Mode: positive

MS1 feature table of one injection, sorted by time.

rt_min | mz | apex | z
12.53 | 468.392 | 1.5e1 | -
12.53 | 145.960 | 1.3e1 | -
12.54 | 556.448 | 2.2e1 | -
12.57 | 556.455 | 1.6e1 | -
12.58 | 149.027 | 4.6e1 | 1
12.59 | 101.510 | 1.5e1 | -
12.60 | 512.419 | 3.2e1 | -
12.62 | 468.393 | 3.1e1 | -
12.62 | 101.073 | 1.4e1 | -
12.64 | 140.962 | 2.0e1 | -
12.64 | 145.961 | 1.5e1 | -
12.65 | 128.955 | 1.8e1 | -
12.66 | 182.969 | 3.1e1 | -
12.66 | 113.018 | 2.7e1 | -
12.66 | 141.988 | 2.1e1 | -
12.67 | 139.991 | 5.9e1 | -
12.68 | 113.967 | 3.4e1 | -
12.68 | 115.968 | 2.6e1 | -
12.71 | 473.348 | 3.4e1 | -
12.71 | 137.966 | 1.7e1 | -
12.72 | 143.967 | 3.1e1 | -
12.72 | 101.072 | 1.8e1 | -
12.73 | 141.962 | 3.5e1 | -
12.73 | 512.423 | 1.7e1 | -
12.74 | 468.387 | 2.8e1 | -
12.74 | 556.451 | 1.4e1 | -
12.75 | 140.999 | 2.7e1 | -
12.75 | 223.996 | 2.0e1 | -
12.75 | 407.345 | 1.9e1 | -
12.75 | 117.964 | 1.6e1 | -
12.76 | 182.970 | 3.4e1 | -
12.76 | 241.890 | 2.2e1 | -
12.76 | 165.991 | 1.8e1 | -
12.77 | 468.401 | 2.9e1 | -
12.79 | 115.966 | 2.5e1 | -
12.79 | 142.996 | 2.2e1 | -
12.80 | 385.291 | 2.1e1 | -
12.80 | 313.912 | 1.4e1 | -
12.81 | 243.887 | 1.7e1 | -
12.82 | 424.371 | 2.0e1 | -
12.82 | 468.395 | 1.8e1 | -
12.82 | 839.518 | 1.7e1 | -
12.83 | 143.964 | 4.2e1 | -
12.83 | 130.971 | 1.6e1 | -
12.84 | 473.345 | 2.1e1 | -
12.85 | 429.329 | 3.8e1 | -
12.85 | 184.991 | 5.5e1 | -
12.85 | 154.979 | 2.0e1 | -
12.86 | 471.258 | 2.2e1 | -
12.86 | 117.960 | 1.4e1 | -
12.88 | 140.999 | 2.4e1 | -
12.88 | 407.341 | 1.6e1 | -
12.88 | 144.982 | 1.4e1 | -
12.90 | 363.314 | 2.4e1 | -
12.90 | 140.959 | 1.3e1 | -
12.90 | 143.963 | 3.7e1 | -
12.90 | 385.299 | 2.9e1 | -
12.90 | 473.273 | 2.5e1 | -
12.90 | 491.285 | 2.1e1 | -
12.90 | 101.075 | 1.9e1 | -
12.91 | 429.328 | 2.9e1 | -
12.92 | 341.275 | 1.4e1 | -
12.93 | 565.208 | 2.0e1 | -
12.95 | 509.297 | 4.3e1 | -
12.95 | 143.967 | 3.7e1 | -
12.95 | 141.985 | 2.9e1 | -
12.95 | 385.303 | 2.7e1 | -
12.95 | 468.382 | 1.5e1 | -
12.96 | 223.993 | 2.4e1 | -
12.96 | 407.337 | 1.4e1 | -
12.98 | 137.967 | 1.4e1 | -
12.99 | 546.333 | 3.9e1 | -
12.99 | 128.954 | 1.8e1 | -
13.01 | 243.889 | 2.0e1 | -
13.01 | 549.417 | 2.8e1 | -
13.01 | 659.387 | 2.7e1 | -
13.02 | 531.409 | 6.3e1 | 1
13.02 | 873.530 | 5.9e1 | 1
13.02 | 465.223 | 4.6e1 | -
13.02 | 622.388 | 2.8e1 | -
13.02 | 550.432 | 2.1e1 | -
13.02 | 693.469 | 2.0e1 | -
13.02 | 364.330 | 1.5e1 | -
13.03 | 711.471 | 5.1e1 | -
13.03 | 141.963 | 3.2e1 | -
13.03 | 165.993 | 2.3e1 | -
13.03 | 466.725 | 1.4e1 | -
13.03 | 722.508 | 1.4e1 | -
13.05 | 141.000 | 3.5e1 | -
13.06 | 341.280 | 1.8e1 | -
13.06 | 678.488 | 1.5e1 | -
13.06 | 101.073 | 1.3e1 | -
13.07 | 429.323 | 1.9e1 | -
13.09 | 570.465 | 2.1e1 | -
13.10 | 634.450 | 2.2e1 | -
13.10 | 839.509 | 2.1e1 | -
13.12 | 873.519 | 3.1e1 | -
13.12 | 113.967 | 3.4e1 | -
13.12 | 549.424 | 3.3e1 | -
13.12 | 465.222 | 3.3e1 | 2
